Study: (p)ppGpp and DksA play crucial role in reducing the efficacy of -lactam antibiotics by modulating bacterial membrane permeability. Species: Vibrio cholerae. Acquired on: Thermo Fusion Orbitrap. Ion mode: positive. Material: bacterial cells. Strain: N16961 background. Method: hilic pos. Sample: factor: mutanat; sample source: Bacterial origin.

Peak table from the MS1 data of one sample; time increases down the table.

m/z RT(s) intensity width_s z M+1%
323.2987 175 5.8e3 7 - -
318.2023 177 5.6e4 11 1 19
501.8819 177 4.5e4 11 - -
559.8403 177 2.5e4 7 - -
633.7731 177 1.5e4 11 - -
725.6762 177 9.9e3 7 - -
356.1581 177 8.0e3 7 - -
413.2759 177 6.9e3 21 - -
568.2347 179 7.5e4 7 - -
627.1199 179 7.0e4 7 - -
168.0655 179 6.7e4 7 - -
144.0655 179 5.9e4 7 - -
418.2182 179 5.8e4 7 1 16
409.9781 179 5.3e4 11 - -
499.8846 179 5.0e4 11 - -
665.0756 179 3.8e4 7 - -
320.1453 179 3.6e4 9 - -
483.9107 179 3.5e4 11 - -
733.9960 179 3.5e4 9 - -
575.8143 179 2.7e4 11 - -
485.9079 179 2.5e4 9 - -
402.1731 179 2.2e4 7 - -
411.9754 179 2.2e4 7 - -
349.1969 179 2.1e4 7 - -
397.1828 179 1.9e4 11 - -
573.8171 179 1.8e4 11 - -
246.0972 179 1.7e4 7 - -
649.7470 179 1.5e4 9 - -
503.8792 179 1.5e4 7 - -
126.0550 179 1.4e4 7 - -
411.1624 179 1.3e4 7 - -
651.7443 179 1.0e4 7 - -
781.8463 179 1.0e4 27 - -
647.7494 179 9.7e3 7 - -
425.1069 181 3.4e4 7 - -
409.1330 181 2.5e4 7 - -
277.1046 181 2.4e4 9 - -
452.9710 181 1.9e4 9 - -
557.8430 181 1.4e4 9 - -
162.0583 181 1.3e4 9 - -
709.7025 181 1.3e4 7 - -
385.3424 181 1.2e4 9 - -
631.7758 181 1.0e4 7 - -
561.8375 181 9.6e3 7 - -
707.7055 181 9.4e3 9 - -
195.0763 181 7.7e3 7 - -
256.2635 181 7.0e3 53 - -
359.2289 182 7.5e4 9 1 17
328.2230 182 4.4e4 18 1 17
226.0822 182 1.8e4 7 - -
318.1911 182 1.1e4 46 - -
141.1023 182 6.7e3 12 - -
392.2180 184 5.1e4 11 1 22
484.2542 184 4.7e4 170 - -
127.0728 184 2.7e4 12 - -
224.0908 184 2.1e4 14 - -
298.1147 184 1.6e4 18 - -
433.2657 184 1.5e4 9 - -
526.2547 184 1.2e4 9 - -
841.6014 184 1.0e4 18 - -
443.2864 184 9.9e3 18 - -
414.2153 184 7.8e3 23 - -
430.1740 184 7.8e3 9 - -
436.2542 184 7.2e3 60 - -
155.0540 184 6.6e3 16 - -
884.4962 184 5.9e3 14 - -
611.1848 184 5.7e3 14 - -
304.1867 186 5.3e4 9 1 14
342.1427 186 1.6e4 7 - -
186.2217 186 1.6e4 9 - -
844.6344 186 7.2e3 16 - -
797.7451 186 5.9e3 12 - -
389.2395 188 2.5e4 7 - -
309.0613 188 1.7e4 7 - -
170.1037 188 1.4e4 14 - -
231.1703 188 1.2e4 9 - -
759.2222 188 6.7e3 32 - -
245.0757 188 5.3e3 9 - -
290.1710 190 7.7e4 11 - -
364.1868 190 3.9e4 9 - -
334.1972 190 3.0e4 7 - -
399.2602 190 2.7e4 9 - -
274.1761 190 2.5e4 7 - -
446.2608 190 2.3e4 9 - -
113.0477 190 2.2e4 18 - -
378.1489 190 1.6e4 28 - -
429.2708 190 1.4e4 7 - -
288.1190 190 1.2e4 23 - -
416.2504 190 1.1e4 11 - -
187.9622 190 1.1e4 16 - -
261.0498 190 8.5e3 11 - -
314.2075 190 8.2e3 7 - -
124.0870 190 6.5e3 23 - -
263.1390 191 4.3e4 11 - -
441.3327 191 4.1e4 16 1 31
134.0325 191 3.7e4 16 - -
150.1125 191 3.7e4 7 - -
139.9147 191 2.3e4 19 - -
254.9667 191 1.9e4 14 - -
328.1269 191 1.8e4 9 - -
260.1604 191 1.6e4 9 - -
95.0241 191 1.4e4 21 - -
375.2239 191 1.3e4 7 - -
260.1856 191 1.1e4 26 - -
336.0706 191 9.2e3 19 - -
413.2171 191 8.1e3 129 - -
328.8993 191 7.7e3 11 - -
556.2753 191 6.5e3 81 - -
130.1591 193 7.6e4 9 - -
259.1037 193 2.4e4 19 - -
289.7771 193 1.4e4 19 - -
534.2910 193 9.8e3 63 - -
398.6440 193 9.4e3 14 - -
347.7356 193 8.8e3 16 - -
271.8058 193 8.3e3 14 - -
170.8543 193 7.7e3 16 - -
345.7385 193 7.0e3 16 - -
365.7072 193 6.3e3 14 - -
134.0635 193 5.9e3 30 - -
172.8514 193 5.4e3 9 - -
171.1492 195 7.5e4 113 1 9
318.7194 195 2.1e4 19 - -
200.1646 195 2.1e4 9 - -
412.6206 195 1.8e4 19 - -
486.5530 195 1.7e4 18 - -
287.7799 195 1.7e4 35 - -
213.8472 195 1.6e4 23 - -
202.1520 195 1.4e4 5 - -
363.7097 195 1.2e4 23 - -
488.5504 195 1.1e4 9 - -
361.7123 195 1.1e4 18 - -
378.6753 195 1.1e4 16 - -
885.4571 195 1.1e4 9 - -
544.5116 195 1.0e4 11 - -
454.6051 195 9.1e3 18 - -
302.2326 195 8.6e3 21 - -
466.5846 195 8.2e3 16 - -
546.5089 195 8.0e3 7 - -
421.6684 195 7.1e3 14 - -
273.8031 195 6.1e3 18 - -
304.7428 195 5.9e3 16 - -
218.1540 195 5.5e3 33 - -
219.1339 197 7.5e4 11 1 13
74.0602 197 5.3e4 12 - -
102.0914 197 5.1e4 39 - -
402.2123 197 3.7e4 14 1 25
158.1539 197 3.4e4 23 - -
394.6492 197 2.0e4 18 - -
490.2648 197 1.8e4 131 - -
320.1817 197 1.5e4 11 - -
472.5763 197 1.1e4 12 - -
452.6078 197 9.2e3 16 - -
495.6008 197 7.0e3 16 - -
205.1878 197 6.1e3 18 - -
427.3784 197 5.9e3 23 - -
84.0809 197 5.8e3 32 - -
203.1774 198 4.4e4 23 - -
662.7295 198 1.5e4 5 - -
588.7973 198 1.5e4 9 - -
678.7041 198 1.3e4 11 - -
202.0117 198 1.2e4 19 - -
606.7688 198 1.0e4 11 - -
680.7010 198 9.4e3 9 - -
330.2023 198 8.6e3 11 - -
99.0805 198 6.6e3 130 - -
418.9324 200 5.8e4 30 - -
530.8387 200 3.5e4 9 - -
528.8414 200 3.0e4 12 - -
514.8651 200 2.5e4 12 - -
445.9513 200 2.2e4 30 - -
604.7713 200 2.0e4 7 - -
512.8676 200 2.0e4 14 - -
532.8360 200 1.7e4 7 - -
402.9585 200 1.2e4 28 - -
516.8620 200 1.1e4 14 - -
492.8649 200 1.0e4 19 - -
169.0374 200 5.4e3 14 - -
382.9739 202 5.9e4 28 1 16
420.9298 202 3.0e4 30 - -
798.9197 202 2.1e4 19 - -
121.0397 202 1.8e4 11 - -
454.9090 202 1.6e4 16 - -
796.9227 202 1.6e4 25 - -
216.0977 202 1.5e4 14 - -
242.1387 202 1.3e4 33 - -
170.0964 202 1.2e4 19 - -
392.0216 202 1.1e4 28 - -
780.9485 202 1.1e4 25 - -
202.2118 202 8.1e3 19 - -
252.1806 202 7.9e3 88 - -
318.2024 202 7.0e3 14 - -
784.9427 202 6.6e3 12 - -
874.8494 202 5.7e3 21 - -
248.1856 202 5.3e3 32 - -
246.2427 204 7.5e4 9 1 11
365.0026 204 6.4e4 28 - -
220.1180 204 5.0e4 7 - -
707.0158 204 3.6e4 25 1 29
325.1255 204 3.4e4 23 1 14
329.0258 204 3.1e4 25 - -
407.9955 204 2.6e4 28 1 16
726.9841 204 2.1e4 21 - -
407.1310 204 2.0e4 9 - -
456.9064 204 1.2e4 32 - -
320.2431 204 1.1e4 9 - -
750.0086 204 8.1e3 23 - -
530.1146 204 7.3e3 18 - -
870.8544 204 5.9e3 11 - -
422.9278 204 5.8e3 25 - -
270.0855 205 6.8e4 25 - -
651.0366 205 2.6e4 21 - -
202.9464 205 1.9e4 7 - -
201.4183 205 1.8e4 7 - -
346.9980 205 1.6e4 26 - -
137.4732 205 1.5e4 7 - -
202.1464 205 1.5e4 12 - -
136.6205 205 1.4e4 16 - -
635.0805 205 1.4e4 23 - -
137.0605 205 1.3e4 16 - -
304.0445 205 1.2e4 25 - -
308.4788 205 1.2e4 16 - -
590.1358 205 1.1e4 19 - -
865.1871 205 1.1e4 19 - -
635.0626 205 1.1e4 21 - -
305.6194 205 1.1e4 18 - -
881.1614 205 1.1e4 16 1 45
359.9834 205 1.0e4 72 - -
492.1587 205 9.6e3 16 - -
267.9192 205 9.2e3 14 - -
270.2650 205 8.6e3 14 - -
269.0352 205 7.5e3 19 - -
282.2792 205 6.9e3 120 - -
995.0672 205 6.8e3 16 - -
310.0513 205 6.6e3 19 - -
843.2051 205 6.2e3 16 - -
314.1290 205 5.9e3 19 - -
760.9460 205 5.5e3 18 - -
329.1462 205 5.3e3 14 - -
722.9898 207 7.2e4 25 1 25
917.1381 207 7.0e4 21 1 38
204.1868 207 6.4e4 23 - -
323.0389 207 5.7e4 26 1 12
597.1067 207 5.1e4 21 1 22
439.3296 207 4.7e4 19 1 31
204.1843 207 3.8e4 21 - -
266.0884 207 3.1e4 23 - -
573.1091 207 2.8e4 18 1 31
553.1638 207 2.2e4 19 - -
535.1534 207 2.1e4 21 - -
390.1620 207 2.0e4 21 - -
591.1197 207 1.9e4 21 - -
901.1646 207 1.9e4 19 1 51
991.0703 207 1.8e4 19 1 47
110.0350 207 1.7e4 25 - -
202.1528 207 1.7e4 16 - -
137.0302 207 1.5e4 16 - -
202.2067 207 1.4e4 25 - -
782.9459 207 1.4e4 25 - -
312.1304 207 1.3e4 19 - -
711.0101 207 1.2e4 19 - -
676.0761 207 1.1e4 23 - -
534.1692 207 1.0e4 19 - -
306.9927 207 9.0e3 14 - -
159.0277 207 8.8e3 19 - -
872.8520 207 8.6e3 25 - -
294.1448 207 8.6e3 9 - -
856.8779 207 8.1e3 14 - -
255.0724 207 7.7e3 18 - -
202.2092 207 7.4e3 14 - -
269.0464 207 7.2e3 14 - -
289.2374 207 7.1e3 14 - -
306.2638 207 5.6e3 14 - -
226.1590 207 5.2e3 9 - -
224.0778 209 4.9e4 25 1 11
203.1864 209 4.4e4 14 1 13
322.0548 209 3.3e4 25 - -
366.9998 209 2.5e4 26 - -
262.0336 209 2.2e4 25 - -
246.1448 209 1.4e4 14 - -
289.0544 209 1.2e4 23 - -
203.0856 209 1.1e4 33 - -
296.2099 209 1.0e4 25 - -
203.0811 209 9.3e3 92 - -
202.3498 209 8.2e3 18 - -
419.9359 209 6.6e3 28 - -
315.0950 209 5.8e3 16 - -
429.9775 209 5.7e3 25 - -
86.0602 209 5.3e3 33 - -
651.0548 211 4.6e4 23 1 21
633.0832 211 2.8e4 25 1 34
137.0254 211 1.8e4 9 - -
328.1378 211 1.4e4 23 - -
119.0353 211 1.2e4 23 - -
800.9170 211 1.2e4 25 - -
310.0395 211 1.0e4 19 - -
189.1234 211 8.6e3 16 - -
292.0672 211 6.4e3 23 - -
467.1679 211 6.3e3 35 - -
293.0285 211 5.9e3 18 - -
460.2691 211 5.4e3 18 - -
446.2607 211 5.3e3 7 - -
313.1254 212 3.2e4 25 - -
284.0989 212 3.1e4 23 - -
268.0757 212 3.0e4 23 - -
203.1390 212 2.1e4 16 - -
404.1427 212 1.5e4 25 - -
993.0682 212 1.3e4 19 1 59
346.0032 212 1.2e4 26 - -
139.0525 212 1.0e4 9 - -
283.0674 212 8.5e3 21 - -
367.0563 212 7.7e3 19 - -
307.3585 212 6.3e3 11 - -
349.0286 212 5.6e3 19 - -
653.0352 212 5.5e3 18 - -
357.2402 212 5.4e3 26 - -
137.0265 214 1.7e4 21 - -
306.9761 214 1.1e4 16 - -
975.0964 214 9.9e3 21 - -
137.0282 214 8.6e3 11 - -
276.1552 214 8.1e3 11 - -
385.3425 216 2.3e4 11 1 31
234.0972 216 1.3e4 11 - -
307.1110 216 1.1e4 21 - -
282.0834 216 8.0e3 21 - -
272.0957 216 8.0e3 16 - -
474.0424 216 6.8e3 7 - -
136.9525 218 1.1e4 9 - -
279.0841 218 8.8e3 18 - -
389.2396 218 5.8e3 18 - -
460.2768 218 5.4e3 11 - -
233.1496 219 6.8e4 11 1 11
451.1434 219 8.4e3 7 - -
574.1411 219 7.6e3 9 - -
800.1067 221 3.9e4 9 - -
532.0261 221 2.1e4 11 - -
802.1040 221 1.6e4 7 - -
534.0231 221 1.0e4 7 - -
423.1485 221 8.5e3 9 - -
364.1868 221 7.8e3 11 - -
480.0755 221 6.7e3 9 - -
314.0917 223 4.5e4 25 - -
442.1195 223 3.0e4 11 - -
605.9588 223 1.9e4 12 - -
589.9847 223 1.6e4 11 - -
496.0493 223 1.4e4 11 - -
607.9559 223 1.4e4 9 - -
591.9818 223 9.1e3 9 - -
681.8883 223 8.8e3 7 - -
588.7978 223 7.8e3 9 - -
662.7301 223 6.7e3 14 - -
679.8910 223 5.7e3 11 - -
258.1700 225 7.3e4 12 1 14
460.2694 225 6.2e4 5 - -
376.2596 225 5.1e4 7 - -
210.0622 225 2.2e4 19 - -
298.1148 225 1.8e4 25 - -
336.0706 225 7.9e3 21 - -
306.2639 225 7.3e3 51 - -
202.0126 225 6.3e3 18 - -
216.1595 225 6.2e3 19 - -
236.1572 225 5.9e3 19 - -
153.0538 227 5.7e4 18 - -
210.1098 227 4.3e4 19 - -
448.2542 227 8.5e3 140 - -
337.3143 227 7.9e3 274 - -
154.0610 227 7.7e3 19 - -
166.0360 227 7.4e3 14 - -
154.0634 227 5.2e3 11 - -
395.8365 228 1.8e4 18 - -
415.8050 228 1.4e4 16 - -
334.1121 228 9.3e3 14 - -
314.2076 228 6.6e3 23 - -
575.3190 228 6.1e3 11 - -
180.0629 228 5.8e3 16 - -
473.7637 228 5.4e3 11 - -
168.0516 230 4.6e4 21 - -
413.8076 230 3.3e4 16 - -
155.0676 230 2.7e4 21 - -
184.0465 230 2.4e4 18 - -
154.0836 230 2.2e4 21 - -
488.9273 230 1.8e4 14 - -
229.9666 230 1.5e4 19 - -
490.9245 230 1.4e4 16 - -
399.8309 230 1.3e4 14 - -
290.1711 230 1.2e4 16 - -
181.0469 230 1.2e4 21 - -
472.9533 230 1.1e4 14 - -
263.9452 230 1.0e4 12 - -
257.9427 230 9.4e3 18 - -
306.1170 230 9.2e3 12 - -
414.9946 230 9.0e3 11 - -
566.0442 230 8.4e3 11 - -
152.0335 230 7.3e3 12 - -
438.8293 230 6.6e3 11 - -
152.0795 230 6.3e3 12 - -
588.6918 230 5.5e3 7 - -
289.2374 230 5.4e3 71 - -
183.0625 232 5.5e4 21 - -
211.9945 232 3.0e4 18 - -
325.0881 232 2.9e4 16 - -
